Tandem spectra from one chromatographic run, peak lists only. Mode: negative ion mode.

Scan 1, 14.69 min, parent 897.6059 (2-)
- mid-size peaks, 5-30%: 146.3269
- big peaks, above 30% of base peak: 129.6568 227.2021 368.9103 416.7058 569.1559 718.8453 796.4794

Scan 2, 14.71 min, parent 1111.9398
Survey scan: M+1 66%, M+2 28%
- big peaks, above 30% of base peak: 105.0667 121.9667 164.8028 170.8638 283.2661 397.8945 420.1928 997.0690 1033.5538

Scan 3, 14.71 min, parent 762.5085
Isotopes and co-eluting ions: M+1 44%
- big peaks, above 30% of base peak: 61.0075 94.8773 217.8957 302.1917 389.2541 454.4278

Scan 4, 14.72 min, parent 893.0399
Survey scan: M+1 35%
- big peaks, above 30% of base peak: 83.9945 302.2383 678.1616 696.7001 757.0909

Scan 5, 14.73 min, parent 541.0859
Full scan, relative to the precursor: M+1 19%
- small peaks, below 5%: 79.9268 130.1415 320.3170 372.3246
- mid-size peaks, 5-30%: 61.0096 195.0227
- big peaks, above 30% of base peak: 213.0141 497.0949

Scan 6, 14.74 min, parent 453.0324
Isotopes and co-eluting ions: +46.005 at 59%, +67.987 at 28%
- mid-size peaks, 5-30%: 69.0463 74.8846 96.0719 152.9004 157.0506 218.9217 218.9411 231.1905
- big peaks, above 30% of base peak: 143.0105 213.0141 453.0356

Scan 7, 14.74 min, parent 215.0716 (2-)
- mid-size peaks, 5-30%: 61.0098 61.0132 77.8861 81.7249 106.3861 153.1275 157.8625 167.0105 174.9998 195.0063 197.1177 216.6018
- big peaks, above 30% of base peak: 125.8723 128.9948 166.9920 194.9872

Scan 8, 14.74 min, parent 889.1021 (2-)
- mid-size peaks, 5-30%: 142.4176 442.1518 935.7772 967.8798
- big peaks, above 30% of base peak: 227.2020

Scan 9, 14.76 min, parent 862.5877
- big peaks, above 30% of base peak: 61.0103 61.0135 175.9207 213.0137 738.9082

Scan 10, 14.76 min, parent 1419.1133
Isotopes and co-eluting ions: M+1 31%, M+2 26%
- big peaks, above 30% of base peak: 114.8431 125.0225 133.7612 138.3832 1031.0020

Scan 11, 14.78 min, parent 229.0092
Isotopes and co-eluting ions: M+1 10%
- big peaks, above 30% of base peak: 229.0091

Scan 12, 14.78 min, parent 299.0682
- mid-size peaks, 5-30%: 61.0148 204.9893 213.0140 232.9865 238.9939 253.2533 258.9980
- big peaks, above 30% of base peak: 257.0219 278.9846 299.0681

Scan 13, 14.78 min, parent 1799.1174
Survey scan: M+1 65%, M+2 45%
- big peaks, above 30% of base peak: 130.5348 137.9740 148.4483 266.8061 302.2442 713.1802 908.1339 1333.3180 1799.0981

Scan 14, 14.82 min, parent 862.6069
- big peaks, above 30% of base peak: 61.0031 213.0146 416.0492 435.0981 465.2970 703.7526 747.9118

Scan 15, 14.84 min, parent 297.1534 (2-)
- small peaks, below 5%: 55.2334 60.7390 63.9971 68.8470 70.5146 74.7323 77.3353 94.7830 108.5573 141.6561 228.9896 248.9950 256.0259
- mid-size peaks, 5-30%: 183.0114 216.8852 256.9835 276.9913
- big peaks, above 30% of base peak: 297.1530

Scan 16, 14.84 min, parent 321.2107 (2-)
- small peaks, below 5%: 57.2821 58.8269 60.7353 61.6933 79.9560 132.2933 169.2688 198.0328 252.9901 260.9979 272.9972
- mid-size peaks, 5-30%: 216.8699 254.9871 280.9846 300.9917
- big peaks, above 30% of base peak: 96.9590 321.2107

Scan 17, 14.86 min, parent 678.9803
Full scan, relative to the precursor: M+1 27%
- small peaks, below 5%: 403.1808 551.2712 642.9412
- mid-size peaks, 5-30%: 61.0103 302.1882 314.9854 678.9775
- big peaks, above 30% of base peak: 166.9921

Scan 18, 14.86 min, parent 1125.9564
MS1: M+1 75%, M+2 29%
- mid-size peaks, 5-30%: 109.1023 164.9774 1065.9313
- big peaks, above 30% of base peak: 78.9580 168.0425 283.2638 781.6611

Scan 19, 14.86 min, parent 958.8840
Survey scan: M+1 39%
- big peaks, above 30% of base peak: 74.4189 117.7603 204.9621 587.6158

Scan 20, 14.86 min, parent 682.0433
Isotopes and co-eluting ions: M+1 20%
- mid-size peaks, 5-30%: 104.0233
- big peaks, above 30% of base peak: 61.0035 70.0264 213.0150 233.8927 453.0334 595.4923 682.0364

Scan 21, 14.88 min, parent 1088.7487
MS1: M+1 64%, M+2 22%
- mid-size peaks, 5-30%: 143.1187 186.1242 225.1592 256.2036 508.3459 680.5107 709.8041 737.5281 751.5922 811.9094 932.6600 972.0517
- big peaks, above 30% of base peak: 155.0824 197.1294 893.6104 1088.7406

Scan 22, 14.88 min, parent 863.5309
- big peaks, above 30% of base peak: 61.0127 83.0633 138.8383 204.1590 213.0151 292.8247 300.2419 302.2383 352.9366 367.0162 468.6897 709.0073 718.7493

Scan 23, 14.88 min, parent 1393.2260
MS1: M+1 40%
- big peaks, above 30% of base peak: 99.0271 542.4727 566.9170 709.1008

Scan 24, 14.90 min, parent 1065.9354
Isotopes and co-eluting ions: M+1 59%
- mid-size peaks, 5-30%: 583.8683
- big peaks, above 30% of base peak: 78.9579 168.0430 217.9336 283.2656 781.6577

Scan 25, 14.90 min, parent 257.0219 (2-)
- mid-size peaks, 5-30%: 57.1038 59.2118 61.0066 70.5959 79.0569 85.0288 132.5243 152.9981 162.8884 194.8844 209.0034 213.0701 228.9891 236.9967 243.9350
- big peaks, above 30% of base peak: 213.0141 216.9891 257.0215

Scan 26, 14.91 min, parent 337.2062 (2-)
- small peaks, below 5%: 57.7151 63.7885 86.8969 130.9920 132.9780 149.7280 155.6870 169.5245 191.2700 288.9870
- mid-size peaks, 5-30%: 60.7482 216.6622 266.9855 276.9888 296.9926 316.9781
- big peaks, above 30% of base peak: 96.9591 337.2065

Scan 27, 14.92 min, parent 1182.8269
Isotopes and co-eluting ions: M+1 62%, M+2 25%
- big peaks, above 30% of base peak: 271.1708 632.2136 842.9698 983.5876 1123.3077

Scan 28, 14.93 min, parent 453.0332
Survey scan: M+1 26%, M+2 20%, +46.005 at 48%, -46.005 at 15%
- mid-size peaks, 5-30%: 53.0039 56.9803 59.0239 79.9977 112.9843 143.0107 213.0339 218.9305 302.1923 315.9646 328.9791 418.8739
- big peaks, above 30% of base peak: 213.0147 453.0353

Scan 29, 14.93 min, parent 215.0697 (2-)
- mid-size peaks, 5-30%: 94.9132 96.9587 98.2803 116.9947 119.1923 125.8723 144.3174 150.5541 157.8622 182.8595 195.0061 226.7455
- big peaks, above 30% of base peak: 61.0076 128.9953 166.9924 194.9875

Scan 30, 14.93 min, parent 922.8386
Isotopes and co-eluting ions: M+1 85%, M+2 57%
- big peaks, above 30% of base peak: 72.9703 150.0076 171.1663 183.2298 249.0215 437.7896

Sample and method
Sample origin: Mus musculus
Instrument: Thermo Q Exactive HF-X Orbitrap
Strain: C57BL/6J
Extract: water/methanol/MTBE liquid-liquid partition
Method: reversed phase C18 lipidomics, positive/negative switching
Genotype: wild type
Material: liver
Sample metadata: experimental factor(s): p53 +/+
Study: p53 K316P mutation results in increased liver triglyceride levels and increased rates of de novo lipogenesis.
Accession: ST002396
